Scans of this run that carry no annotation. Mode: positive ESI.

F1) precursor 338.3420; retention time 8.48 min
338.3445 100, 334.7140 31, 325.3381 19, 322.3817 41, 322.3138 58, 321.9533 50, 321.3006 38, 291.0162 36,
282.9436 26, 279.2988 32, 254.2850 46, 224.1626 43, 201.1058 19, 198.8474 36, 181.1517 60, 158.1595 19,
154.1655 50, 149.1033 38, 142.1246 39, 139.1551 46, 137.1284 44, 134.8901 58, 114.0951 56, 111.1130 39,
95.0864 47, 83.0810 35

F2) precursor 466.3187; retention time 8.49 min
466.3210 100, 464.3543 8, 464.2740 9, 464.2440 13, 463.3702 20, 463.2546 5, 457.0045 5, 453.3214 12,
442.8009 13, 418.3387 10, 401.2724 10, 372.3470 8, 364.8971 9, 336.2695 7, 252.1929 9, 239.1971 13,
193.1589 7, 181.1906 9, 137.0865 15

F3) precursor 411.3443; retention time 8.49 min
411.3439 100, 409.4130 5, 409.3767 7, 409.3069 4, 408.3753 4, 389.6525 5, 377.3246 5, 376.3722 7,
376.3066 10, 372.3125 5, 371.1697 4, 367.4165 7, 366.3776 11, 350.3459 7, 349.3341 6, 331.3277 5,
325.1480 7, 320.3245 5, 281.2367 4, 247.2460 5, 207.1755 5, 189.0157 8, 169.1443 8, 135.1189 5,
131.9404 5, 130.9781 5, 125.8643 5, 125.1380 4

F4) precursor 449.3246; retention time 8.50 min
449.3257 100, 447.3306 24, 447.2820 19, 447.2231 23, 446.2478 27, 445.8236 9, 445.1897 13, 443.1525 9,
436.1175 25, 433.3267 26, 428.3563 22, 401.2126 13, 389.9313 25, 381.2768 20, 351.8179 27, 339.2856 21,
338.3809 23, 313.9069 21, 283.0674 30, 267.2627 21, 261.1849 32, 235.1723 15, 233.1242 29, 199.9989 21,
197.1179 28, 187.0412 28, 178.9806 22, 175.9417 25

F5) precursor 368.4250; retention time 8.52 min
368.4241 100, 366.8372 4, 366.3231 11, 366.2927 10, 365.8741 4, 348.1603 13, 335.9303 6, 331.2299 17,
325.7112 13, 324.8038 6, 323.3215 10, 320.8479 9, 315.3038 8, 312.3267 9, 302.7008 16, 301.2009 8,
159.8774 14, 150.1567 10, 111.0438 13

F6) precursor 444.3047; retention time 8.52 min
444.3014 100, 442.4535 32, 442.3406 44, 440.2515 31, 427.7184 33, 427.3606 26, 427.2414 38, 423.3727 40,
403.3507 49, 392.3464 23, 383.3416 32, 371.3421 30, 368.7137 36, 351.3480 29, 349.2671 46, 299.1747 28,
242.9335 57, 236.1279 43, 235.1235 55, 226.9466 40, 219.1790 30, 197.1402 47, 192.1402 44, 174.9353 41,
173.1328 48, 159.1138 40, 149.1276 29, 99.0423 41

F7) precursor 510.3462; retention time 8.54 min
510.3452 100, 508.4716 5, 508.3301 4, 508.0591 5, 486.5448 4, 462.3046 4, 461.3643 5, 452.2887 4,
430.3136 4, 414.2684 5, 413.2682 4, 410.3510 4, 373.2263 5, 349.1816 5, 291.2605 4, 270.2427 4,
268.2813 4, 268.1477 4, 266.2491 4, 229.1434 4, 219.1701 5, 194.9153 4, 186.1202 6, 185.1365 5,
166.0852 5, 123.0399 4, 115.1085 5, 89.0576 5

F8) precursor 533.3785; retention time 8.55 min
533.3817 100, 531.8672 10, 531.3521 22, 531.0511 11, 514.4222 12, 489.3170 10, 468.2378 11, 465.3716 11,
458.3958 12, 445.3910 11, 427.3071 11, 421.3216 11, 419.3440 10, 386.2248 10, 340.3116 11, 315.3003 10,
280.9131 10, 267.1553 13, 251.1264 9, 250.2510 10, 229.1449 13, 221.1296 11, 213.1320 11, 196.1111 10,
195.1024 17, 140.0622 13, 121.0995 12, 117.0865 11

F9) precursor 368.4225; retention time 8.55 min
368.4231 100, 366.2896 13, 364.4260 12, 348.1900 10, 326.3145 10, 324.2985 8, 318.6997 5, 269.8962 3,
232.9025 10, 224.8986 13, 177.1679 13, 159.1138 16, 129.0573 12, 111.0459 17

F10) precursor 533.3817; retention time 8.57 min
533.3787 100, 531.8669 13, 531.7293 8, 531.3468 12, 530.9866 15, 530.3841 9, 491.3205 8, 468.3924 10,
467.2438 10, 466.3199 9, 465.2125 8, 436.9731 15, 423.2095 8, 417.2122 8, 401.3079 9, 399.1315 11,
393.2409 12, 370.3613 12, 357.2100 10, 351.2172 12, 307.9622 8, 281.2864 8, 251.1199 8, 212.9722 11,
135.1164 9, 117.0919 10, 100.0881 12, 99.0818 8

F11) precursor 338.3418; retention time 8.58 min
338.3407 100, 322.3129 15, 321.3143 16, 319.2854 11, 303.3036 16, 282.2795 14, 280.2664 11, 268.2571 10,
265.2529 11, 240.2746 10, 195.1733 10, 187.9778 13, 185.1931 10, 184.1660 11, 169.1543 10, 156.1397 13,
151.1452 10, 135.1140 10, 128.1076 11, 125.0974 17, 114.0911 13, 111.1138 10, 111.0765 11, 107.0808 11,
100.0721 11, 97.1028 14, 97.0669 13, 96.8710 10

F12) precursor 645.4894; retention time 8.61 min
645.4916 100, 643.5278 3, 643.4607 4, 643.2572 3, 642.6452 4, 642.4234 2, 612.4593 3, 578.4791 3,
577.3801 3, 571.8354 3, 543.3863 3, 539.2863 3, 525.3460 3, 476.1852 3, 466.8353 4, 434.3618 3,
413.2727 3, 362.9237 3, 311.2692 3, 295.2314 3, 283.1273 3, 263.1295 3, 252.1831 3, 226.9488 2,
221.9642 3, 199.1529 2, 107.0828 2, 83.0500 3

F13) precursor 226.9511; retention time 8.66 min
211.1704 22, 200.0378 27, 161.9634 27, 161.1016 17, 159.9701 15, 158.9881 8, 158.9640 41, 142.9934 18,
99.9070 4, 90.9772 100, 90.9014 38, 85.1034 21

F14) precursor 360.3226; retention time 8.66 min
360.3232 100, 358.3644 10, 358.1499 17, 341.3169 20, 226.9552 28, 205.1247 20, 159.0031 23, 158.9694 26,
90.9761 42

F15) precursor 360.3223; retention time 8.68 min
360.3243 100, 358.1611 20, 341.4087 17, 331.1965 16, 272.1975 20, 245.1545 24, 226.9500 59, 176.9690 32,
164.9309 4, 158.9664 40, 145.0461 25, 90.9735 26

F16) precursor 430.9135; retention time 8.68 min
429.3813 35, 429.3007 58, 429.2324 30, 423.0697 26, 411.3499 22, 400.2919 51, 389.3689 22, 385.3137 26,
384.3227 27, 366.6840 18, 365.1089 18, 362.9244 23, 362.0107 32, 361.7912 24, 341.2874 20, 339.3649 27,
339.3392 24, 338.3434 48, 325.3373 24, 311.2952 38, 246.8577 27, 226.9501 100, 216.1298 34, 211.1472 20,
159.0984 33, 158.9624 53, 128.1120 27, 90.9787 32

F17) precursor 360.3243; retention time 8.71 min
360.3224 100, 358.3722 15, 358.3195 12, 358.2668 11, 333.8697 19, 226.9820 17, 226.9491 31, 158.9581 12,
156.9808 12, 119.0833 15, 90.9764 27

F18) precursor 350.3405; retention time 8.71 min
350.3420 100, 341.9641 12, 322.9170 42, 321.8065 9, 321.3214 27, 311.1954 22, 273.1403 18, 260.1472 30,
252.1577 9, 239.0921 37, 216.9143 21, 212.1978 28, 156.1421 42, 135.1140 20, 115.0443 4, 95.0843 28,
91.0760 28, 91.0058 10

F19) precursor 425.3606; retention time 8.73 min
425.3599 100, 423.3607 3, 423.3239 3, 423.2952 5, 411.3543 6, 394.2233 5, 383.3373 4, 381.4199 6,
377.3214 6, 369.3170 5, 365.3146 5, 357.1535 4, 354.7557 4, 338.3328 4, 326.2459 5, 324.9933 4,
324.3340 4, 315.1587 5, 287.1641 5, 267.2135 5, 243.9573 8, 243.1720 3, 203.1754 4, 201.1281 6,
163.7989 4, 145.1181 3, 95.0416 5, 90.9717 4

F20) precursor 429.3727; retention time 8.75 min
429.3715 100, 427.3661 17, 427.3073 13, 426.3665 11, 425.8283 10, 411.3538 15, 393.3503 11, 323.2750 10,
313.2869 10, 299.2366 12, 263.1234 12, 257.2238 12, 250.2572 10, 247.1583 9, 227.9542 12, 227.1805 11,
226.9509 54, 219.1377 10, 211.1448 9, 186.1337 15, 178.1673 10, 175.1116 12, 164.1251 14, 158.9642 27,
136.1194 13, 135.0056 11, 125.1313 11, 109.1032 11

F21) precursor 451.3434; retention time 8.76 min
451.3396 100, 449.4802 29, 449.2127 24, 448.3466 21, 413.2650 30, 391.3148 16, 389.6759 8, 386.1895 28,
372.8383 21, 361.3042 29, 360.3408 30, 360.3144 25, 359.3146 10, 351.7320 21, 341.2404 18, 323.2642 13,
301.1560 14, 267.7017 23, 261.0179 23, 250.2572 29, 226.9494 25, 201.1424 27, 185.0499 18

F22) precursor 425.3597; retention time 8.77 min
425.3610 100, 423.4966 2, 423.3779 3, 423.3083 2, 414.2363 5, 406.3764 2, 393.3558 2, 385.1782 5,
383.6847 3, 379.0395 3, 376.9128 4, 354.8913 4, 331.2916 4, 285.2569 3, 273.1705 3, 246.8210 4,
239.1758 4, 216.7947 2, 203.1815 4, 195.1321 4, 179.1777 3, 128.1056 4, 125.0557 4, 120.1080 2,
77.0438 5

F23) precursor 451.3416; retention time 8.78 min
451.3354 100, 449.3836 7, 449.3314 12, 449.1951 12, 448.3302 11, 446.1052 4, 433.3849 9, 431.4658 9,
419.2628 16, 413.2646 12, 408.4238 10, 394.2004 8, 393.4623 4, 388.2798 12, 387.1911 10, 386.1664 8,
250.2606 10, 246.9429 13, 174.1157 9, 145.9557 14

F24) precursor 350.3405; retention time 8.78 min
350.3448 100, 333.3329 14, 316.1416 18, 282.8367 10, 278.2231 16, 253.2934 12, 238.2170 16, 216.9265 9,
202.2188 18, 165.1690 17, 144.0088 27, 142.1603 19, 140.1400 16, 122.0602 13

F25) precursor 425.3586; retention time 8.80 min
425.3593 100, 423.4182 6, 423.3192 15, 423.2666 9, 411.3508 6, 411.2051 4, 408.3667 6, 408.3346 9,
385.3102 6, 385.1580 5, 369.2100 5, 367.3169 5, 357.1438 9, 355.8579 6, 315.2222 8, 314.3330 5,
292.7249 6, 288.9223 9, 273.0188 4, 259.1666 10, 230.1875 6, 223.9062 5, 194.9900 6, 185.1282 6,
184.1796 7, 142.0486 8, 95.0823 9, 90.9793 8

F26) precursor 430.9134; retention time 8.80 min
429.3712 100, 429.3004 20, 428.2898 28, 411.3577 18, 393.3632 14, 369.3246 17, 338.3511 14, 314.8445 15,
314.2836 13, 311.3043 14, 309.2841 17, 295.2347 15, 257.2555 20, 257.0099 13, 226.9890 19, 226.9518 67,
202.1335 14, 201.1620 14, 197.1316 14, 184.8928 16, 173.1300 18, 159.1185 16, 158.9625 26, 156.0925 14,
131.0986 16, 123.1169 21, 100.0742 15, 90.9812 16

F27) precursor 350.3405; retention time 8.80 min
350.3408 100, 348.6685 7, 336.3164 16, 321.3124 11, 308.1960 5, 307.3062 20, 226.9491 19, 189.1713 23,
135.0493 18, 133.0988 20

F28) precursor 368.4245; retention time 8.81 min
368.4264 100, 366.1400 14, 329.2416 15, 324.9934 6, 320.7798 3, 299.1537 31, 279.2453 25, 252.8753 21,
250.0966 32, 184.8847 14, 172.1135 25, 133.0965 26

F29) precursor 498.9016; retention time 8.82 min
497.3744 16, 497.3204 28, 496.8238 22, 496.6952 15, 496.3968 17, 495.8357 38, 431.9250 31, 430.9162 26,
429.3007 25, 389.3259 16, 385.0679 19, 379.3057 25, 362.9269 86, 355.2501 16, 310.0595 16, 296.8669 16,
294.9441 20, 257.1054 25, 252.8909 18, 250.2694 22, 226.9520 100, 159.9727 22, 158.9640 45, 147.1182 22,
147.0579 27, 145.0677 14, 133.0826 29, 90.9776 29

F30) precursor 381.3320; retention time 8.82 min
381.3351 100, 379.3328 10, 379.1856 17, 366.4088 12, 343.3298 6, 340.8028 8, 339.6838 6, 338.6765 6,
338.3377 57, 338.2191 11, 334.8188 17, 321.3284 9, 320.3274 15, 252.8687 13, 243.9416 23, 226.2304 18,
219.8533 5, 184.1686 12, 158.9655 19, 149.1346 31, 128.1008 19, 125.0954 16, 121.0967 19, 111.1148 40,
107.9680 17, 106.9449 15, 95.0842 20, 90.9754 19

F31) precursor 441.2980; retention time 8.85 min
441.2957 100, 439.3505 21, 438.4963 15, 371.1542 18, 361.2776 20, 332.2549 18, 317.1712 14, 316.1519 15,
315.1519 26, 309.1607 19, 276.0541 24, 201.1480 27, 188.8516 14, 127.0743 13

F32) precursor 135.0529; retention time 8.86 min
135.0528 100, 106.9183 33, 91.0533 30

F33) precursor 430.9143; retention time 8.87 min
429.3737 100, 429.3131 17, 429.2769 10, 411.3632 26, 394.3744 11, 383.3530 13, 362.9177 24, 339.3507 10,
338.3464 11, 336.3202 11, 294.9376 10, 282.2212 11, 261.2007 9, 251.1830 10, 233.2181 10, 227.9503 15,
226.9822 14, 226.9530 52, 201.1649 10, 187.1144 10, 168.0362 11, 158.9668 17, 157.1048 9, 140.9556 11,
135.1141 16, 133.0598 12, 109.0989 10, 90.9740 20

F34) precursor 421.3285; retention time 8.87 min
421.3283 100, 419.3314 26, 419.1685 18, 418.1064 9, 407.3587 8, 405.3461 16, 403.3870 24, 395.7730 17,
393.3473 19, 388.1617 11, 386.1580 22, 374.2988 24, 367.3780 21, 364.6992 10, 362.2270 8, 348.9844 24,
341.9680 10, 319.3247 26, 303.9684 17, 226.9492 19, 216.9232 24, 192.1621 5, 183.2334 9, 149.0229 25,
127.1497 43, 90.9793 19, 86.1064 23, 85.0998 21

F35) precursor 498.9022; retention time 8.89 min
497.3883 30, 497.3275 16, 497.2193 10, 496.4124 9, 492.8561 7, 476.3896 9, 475.3874 9, 430.9062 17,
429.2704 12, 400.8580 9, 385.3496 16, 380.3645 10, 365.3074 12, 362.9235 44, 360.3143 11, 359.2543 8,
313.2904 8, 306.1223 7, 296.9942 8, 294.9368 11, 285.1794 8, 270.9854 8, 228.9522 14, 226.9520 100,
184.8876 15, 183.1393 12, 158.9599 20, 90.9775 9

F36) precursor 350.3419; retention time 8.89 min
350.3432 100, 348.3904 8, 334.1137 13, 333.3217 15, 321.3196 18, 315.2967 22, 263.7916 8, 239.0833 8,
224.2042 18, 216.9322 12, 175.1485 13, 149.0717 2

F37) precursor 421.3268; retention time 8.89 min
421.3303 100, 419.3602 24, 419.2177 28, 418.3589 11, 418.3304 11, 418.2856 24, 359.1073 16, 351.3441 25,
336.3204 11, 310.8521 20, 299.1712 23, 292.6844 25, 289.1327 32, 279.3020 10, 275.1758 16, 248.1913 30,
226.9494 30, 221.0467 14, 216.9303 32, 212.8156 24, 210.1922 37, 209.1353 27, 179.1802 23, 167.0324 23,
158.9683 18, 149.0181 26, 104.9328 24, 85.0999 32

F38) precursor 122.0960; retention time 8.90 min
122.0974 100, 107.0685 20, 105.9499 8, 103.9565 41

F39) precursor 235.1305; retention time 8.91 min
167.0683 100

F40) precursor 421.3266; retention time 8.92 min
421.3318 100, 407.3428 16, 375.8435 10, 375.7587 17, 374.3019 17, 372.2547 5, 358.3011 13, 357.2590 20,
333.9501 12, 325.2231 8, 309.1851 14, 297.1964 18, 275.2880 8, 274.1375 12, 226.9493 12, 216.9233 17,
167.0349 15, 150.0227 20, 149.0233 18, 127.1573 20, 85.1054 25

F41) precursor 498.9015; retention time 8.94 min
497.3365 18, 496.8105 18, 496.4161 21, 483.3511 17, 470.3395 16, 465.5252 19, 463.2579 23, 455.9370 17,
443.3233 14, 442.3063 14, 434.3615 21, 430.9224 14, 418.3541 16, 364.9343 17, 364.0079 17, 363.9358 13,
362.9727 18, 362.9228 36, 307.2677 15, 294.9322 21, 259.7303 18, 227.1947 16, 226.9521 100, 182.1848 14,
158.9635 55, 138.1384 18, 90.9773 36, 84.0553 19

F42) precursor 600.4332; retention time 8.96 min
598.7055 64, 598.2496 68, 597.2385 100, 595.2358 39, 581.5157 37, 581.0649 44, 567.3679 43, 517.4161 44,
464.3413 40, 411.3417 37, 400.8889 43, 387.2720 45, 383.2784 37, 359.7663 46, 349.2588 40, 329.1943 39,
320.8899 37, 273.2025 51, 243.1713 42, 226.9468 54, 214.1577 49, 210.1744 45, 206.1371 42, 203.1610 41,
185.1334 41, 173.1533 37, 142.9410 43, 117.0883 45

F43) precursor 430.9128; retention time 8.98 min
429.3190 30, 411.3540 16, 388.3454 25, 388.3140 19, 388.2356 22, 339.3356 28, 338.3398 28, 325.3266 25,
311.3022 22, 309.2790 21, 296.9319 30, 295.3028 10, 295.0090 10, 269.1284 23, 253.1344 28, 252.8814 32,
251.1795 22, 228.9458 21, 227.9478 25, 226.9481 100, 209.1377 29, 196.8774 38, 194.1299 17, 184.8873 27,
181.9700 19, 158.9634 31, 90.9786 27, 85.1052 36

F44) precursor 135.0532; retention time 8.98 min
135.0540 100, 115.9613 31

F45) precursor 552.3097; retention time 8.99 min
550.4440 22, 550.2737 19, 549.4528 24, 549.3676 20, 530.2849 21, 513.2902 22, 512.2905 82, 511.2776 60,
505.2377 18, 504.4824 20, 475.3735 19, 445.3188 18, 442.3313 33, 442.2970 23, 441.2889 30, 410.2696 21,
379.9179 28, 359.9211 21, 358.0935 23, 337.1044 18, 311.1847 18, 281.2794 35, 200.9531 23, 144.9318 50,
142.9382 100, 137.1374 18, 95.0939 28, 90.9792 26

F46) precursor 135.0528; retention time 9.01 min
135.0502 100, 121.1083 25

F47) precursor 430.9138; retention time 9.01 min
429.3155 9, 429.2829 19, 411.2461 8, 395.3462 10, 391.3032 12, 389.3385 8, 386.3539 8, 365.1175 8,
363.9441 9, 362.9243 11, 339.3364 8, 338.3774 9, 338.3406 8, 305.3087 12, 294.9338 8, 287.2758 18,
282.2850 8, 229.0517 13, 227.9540 10, 226.9517 100, 208.1844 13, 200.1508 12, 199.1504 8, 184.8863 10,
158.9651 33, 148.1141 9, 135.1166 16, 90.9737 10

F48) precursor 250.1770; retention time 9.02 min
250.1769 100, 192.1375 19, 180.9497 3, 91.9762 22, 91.0458 12

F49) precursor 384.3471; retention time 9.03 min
349.2974 13, 340.3638 14, 339.3450 19, 338.3426 100, 322.3286 22, 321.3156 13, 303.3003 23, 301.8922 13,
284.1899 13, 282.2987 14, 272.9440 14, 268.2639 17, 261.2495 13, 247.2526 18, 240.2229 15, 223.2199 13,
221.1122 11, 207.2159 19, 195.1656 14, 167.1381 11, 165.1180 17, 153.1253 13, 149.1351 14, 135.1132 14,
128.1080 13, 123.1145 21, 97.0985 12, 94.0768 23

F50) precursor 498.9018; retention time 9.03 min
497.3951 26, 497.3620 19, 497.3301 13, 496.4133 15, 457.3071 14, 457.2773 15, 456.3222 23, 455.3060 25,
439.2721 15, 431.3712 12, 430.9706 17, 430.9417 16, 430.9072 18, 429.3082 14, 404.3066 15, 388.8722 18,
386.9136 13, 385.1786 10, 362.9404 12, 362.9265 10, 302.8051 13, 299.1683 21, 227.9474 17, 226.9519 100,
158.9647 14, 90.9738 32, 89.0585 14, 76.0052 19

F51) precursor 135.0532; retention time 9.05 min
135.0529 100, 119.9294 15, 117.9663 17, 107.1098 14

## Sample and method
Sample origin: Homo sapiens
MS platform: maXis
Study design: Skin molecules were sampled by swabbing the hands of volunteers and their mobile phones to test whether traces of a person can be detected on objects. Runs cover several hand samples per volunteer plus one phone sample.
Sample: material: hand skin swab; clinical group: healthy; method: C18 reverse phase, ESI positive, maXis; extract: ethanol-water (1:1)
Data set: Trace detection of skin molecules on objects Volunteers 1-11 MS/MS Data
Tags: proteomics
Repository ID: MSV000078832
